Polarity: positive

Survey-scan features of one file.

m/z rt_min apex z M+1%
794.145 3.73 5.2e1 - -
648.082 3.74 5.7e1 - -
795.142 3.74 4.7e1 - -
385.052 3.75 1.0e2 - -
633.259 3.80 4.7e1 - -
373.123 3.81 8.9e1 - -
420.167 3.81 7.0e1 - -
487.049 3.82 1.1e2 - -
174.972 3.82 5.3e1 - -
449.050 3.82 3.9e1 - -
797.226 3.83 1.2e2 1 31
378.025 3.83 1.1e2 - -
993.770 3.83 1.1e2 - -
405.163 3.83 9.9e1 1 25
602.093 3.83 7.9e1 - -
233.087 3.83 7.5e1 - -
145.049 3.83 7.2e1 - -
1379.394 3.83 6.5e1 - -
1187.835 3.83 6.0e1 - -
432.186 3.83 5.5e1 - -
802.208 3.83 5.3e1 - -
792.718 3.83 4.5e1 - -
355.116 3.83 4.2e1 - -
418.173 3.84 7.0e1 - -
414.587 3.84 4.5e1 - -
482.054 3.84 4.0e1 - -
538.318 3.84 3.8e1 - -
174.969 3.85 6.1e1 - -
889.161 3.86 7.3e1 - -
923.133 3.86 5.6e1 1 62
479.081 3.86 1.3e2 - -
382.098 3.86 8.5e1 - -
403.119 3.86 5.0e1 - -
596.169 3.86 4.3e1 - -
881.199 3.86 4.1e1 - -
189.124 3.86 3.8e1 - -
398.116 3.87 9.8e1 - -
783.230 3.87 9.7e1 1 50
219.058 3.87 6.9e1 - -
431.111 3.87 6.8e1 - -
383.124 3.88 6.6e1 - -
269.060 3.88 5.7e1 - -
453.034 3.88 5.7e1 - -
402.121 3.88 3.6e1 - -
177.078 3.88 3.6e1 - -
887.176 3.89 3.5e1 - -
562.053 3.90 5.8e1 - -
409.094 3.90 4.2e1 - -
209.155 3.91 1.2e2 - -
216.143 3.91 8.8e1 - -
175.116 3.91 6.5e1 - -
442.125 3.91 5.5e1 - -
408.087 3.91 4.6e1 - -
186.956 3.92 5.2e1 - -
422.163 3.94 5.5e1 - -
175.039 3.97 9.8e1 - -
449.105 3.97 9.2e1 - -
602.089 3.97 7.5e1 - -
242.102 3.97 5.5e1 - -
174.969 3.97 5.2e1 - -
608.146 3.97 4.1e1 - -
1183.334 3.97 3.9e1 - -
226.081 3.98 1.3e2 - -
796.238 3.98 7.1e1 - -
791.277 3.98 6.8e1 - -
414.081 3.98 6.0e1 - -
503.063 3.98 5.0e1 - -
811.200 3.98 4.8e1 1 50
700.282 3.98 5.8e1 - -
412.095 3.98 4.1e1 - -
530.209 4.00 8.0e1 - -
225.149 4.01 1.2e2 1 25
208.143 4.01 1.1e2 - -
189.127 4.01 9.3e1 - -
149.098 4.01 6.9e1 - -
163.114 4.01 6.0e1 - -
135.117 4.01 4.7e1 - -
428.162 4.01 4.7e1 - -
1257.356 4.01 3.7e1 - -
191.142 4.02 7.0e1 - -
409.177 4.02 6.0e1 - -
355.116 4.03 9.1e1 - -
379.098 4.05 7.7e1 - -
130.008 4.05 4.9e1 - -
492.152 4.09 6.7e1 - -
757.221 4.10 1.3e2 1 47
141.959 4.10 7.0e1 - -
202.125 4.10 4.5e1 - -
382.191 4.11 3.5e1 - -
158.003 4.15 9.7e1 - -
1346.364 4.16 7.0e1 - -
102.015 4.16 4.9e1 - -
193.049 4.20 1.0e2 1 18
353.165 4.20 4.1e1 - -
617.150 4.25 5.6e1 - -
622.118 4.25 3.8e1 - -
619.122 4.26 6.5e1 1 28
1243.259 4.26 4.9e1 - -
633.122 4.26 4.4e1 - -
162.055 4.27 1.1e2 - -
971.208 4.27 6.9e1 - -
287.056 4.27 4.5e1 - -
231.049 4.27 1.1e2 - -
417.073 4.27 6.6e1 - -
376.045 4.27 5.7e1 - -
669.219 4.27 4.9e1 - -
130.011 4.27 4.4e1 - -
127.039 4.28 1.2e2 - -
626.185 4.32 4.1e1 - -
240.107 4.34 4.6e1 - -
741.221 4.35 1.3e2 1 34
237.192 4.35 1.1e2 - -
575.180 4.35 1.0e2 - -
369.189 4.38 4.4e1 - -
315.135 4.39 5.1e1 - -
186.957 4.41 7.0e1 - -
512.207 4.42 1.2e2 - -
219.103 4.43 5.7e1 - -
421.018 4.45 1.2e2 - -
455.036 4.45 1.0e2 1 32
535.995 4.45 9.6e1 1 53
452.033 4.45 9.6e1 - -
538.005 4.45 4.6e1 - -
205.043 4.45 1.2e2 - -
206.051 4.45 1.1e2 - -
479.076 4.45 1.1e2 - -
177.050 4.45 9.7e1 - -
423.065 4.45 9.1e1 - -
207.057 4.45 6.0e1 - -
144.068 4.45 4.5e1 - -
532.994 4.45 3.8e1 - -
381.110 4.45 3.7e1 - -
398.114 4.46 9.7e1 - -
534.995 4.46 6.0e1 - -
422.023 4.46 5.7e1 - -
453.039 4.46 5.4e1 - -
397.106 4.46 4.8e1 - -
145.052 4.46 4.5e1 - -
269.060 4.46 4.2e1 - -
219.059 4.46 3.6e1 - -
370.136 4.46 3.6e1 - -
441.177 4.47 1.2e2 1 23
193.126 4.47 5.7e1 - -
468.145 4.47 3.7e1 - -
111.019 4.51 5.3e1 - -
564.360 4.53 3.9e1 - -
441.124 4.55 1.1e2 - -
107.089 4.55 5.4e1 - -
411.157 4.55 5.4e1 - -
425.159 4.55 4.8e1 - -
123.081 4.55 4.7e1 - -
102.013 4.55 4.2e1 - -
147.116 4.55 4.0e1 - -
202.126 4.55 3.8e1 - -
223.135 4.55 3.6e1 - -
165.127 4.56 8.7e1 - -
189.128 4.56 7.5e1 - -
208.143 4.56 6.0e1 - -
183.137 4.56 4.0e1 - -
1789.418 4.59 3.5e1 - -
674.113 4.60 1.2e2 - -
1210.253 4.60 8.5e1 1 106
569.086 4.60 7.3e1 - -
130.008 4.60 5.5e1 - -
658.213 4.61 7.1e1 - -
1157.336 4.61 5.6e1 - -
617.128 4.61 4.5e1 - -
530.063 4.61 3.5e1 - -
287.057 4.62 6.9e1 - -
601.152 4.62 4.5e1 - -
961.397 4.63 5.2e1 - -
311.122 4.65 6.4e1 - -
341.139 4.65 5.9e1 - -
323.130 4.66 4.9e1 - -
538.227 4.66 4.6e1 - -
540.242 4.69 9.0e1 - -
128.951 4.69 7.2e1 - -
611.190 4.70 4.2e1 - -
783.315 4.71 1.0e2 1 47
512.201 4.71 8.2e1 - -
374.139 4.72 1.2e2 - -
783.308 4.72 9.9e1 1 48
186.957 4.73 6.5e1 - -
410.024 4.73 5.3e1 - -
130.066 4.75 5.8e1 - -
397.164 4.75 3.6e1 - -
130.063 4.76 4.4e1 - -
552.210 4.77 4.3e1 - -
325.105 4.79 9.8e1 1 22
472.065 4.79 6.1e1 - -
373.126 4.79 4.6e1 - -
257.101 4.79 3.7e1 - -
721.258 4.79 3.6e1 1 56
355.116 4.80 1.3e2 1 26
457.111 4.80 8.3e1 - -
155.070 4.80 5.5e1 1 17
442.131 4.80 5.1e1 - -
102.015 4.81 4.7e1 - -
489.140 4.81 3.6e1 - -
575.173 4.82 3.8e1 - -
